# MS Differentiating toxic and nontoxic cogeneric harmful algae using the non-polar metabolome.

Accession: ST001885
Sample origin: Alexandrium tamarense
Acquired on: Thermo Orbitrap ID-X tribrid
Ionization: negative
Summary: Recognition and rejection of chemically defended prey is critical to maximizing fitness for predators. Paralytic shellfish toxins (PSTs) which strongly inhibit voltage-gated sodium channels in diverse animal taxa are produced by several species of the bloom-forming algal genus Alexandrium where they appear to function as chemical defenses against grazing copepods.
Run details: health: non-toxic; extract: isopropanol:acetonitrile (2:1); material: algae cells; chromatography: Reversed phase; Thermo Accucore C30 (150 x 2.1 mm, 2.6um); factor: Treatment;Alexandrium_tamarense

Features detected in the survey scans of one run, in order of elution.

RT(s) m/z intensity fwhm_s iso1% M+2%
353 1576.048 1.3e5 4 124 56
353 987.561 1.3e5 3 - -
353 1957.071 1.2e5 4 145 -
353 337.029 1.1e5 22 - -
353 383.014 1.1e5 7 - -
353 452.923 8.5e4 6 - -
353 836.313 7.9e4 4 - -
353 159.975 3.1e5 8 - -
353 680.515 2.6e5 6 - -
353 1086.518 1.4e5 4 67 -
353 1008.502 7.9e4 3 - -
353 981.524 7.8e4 7 - -
354 248.961 2.1e5 7 - -
354 1053.533 1.6e5 2 - -
354 1123.710 1.5e5 4 77 -
354 981.561 1.4e5 5 68 -
354 455.014 1.4e5 22 - -
354 447.028 9.1e4 29 - -
355 969.524 1.7e5 13 - -
355 156.981 1.0e5 9 - -
355 397.889 8.8e4 20 - -
355 384.935 7.9e4 17 - -
355 316.948 7.6e4 8 - -
355 700.571 7.7e4 4 - -
356 1000.574 3.5e5 3 71 27
356 699.568 1.1e5 5 - -
356 531.027 8.0e4 21 - -
356 883.523 3.1e5 4 83 20
356 1382.750 1.2e5 5 91 46
356 840.313 9.3e4 3 - -
356 533.043 9.2e4 22 - -
356 1404.732 9.1e4 5 69 -
356 672.871 9.1e4 5 77 -
356 1848.044 8.7e4 2 125 86
357 1368.732 3.6e5 5 67 37
357 912.503 2.8e5 5 29 -
357 401.005 8.1e4 18 - -
358 1774.007 1.4e5 4 153 102
358 1097.698 1.4e5 6 77 -
358 1863.064 1.0e5 3 67 56
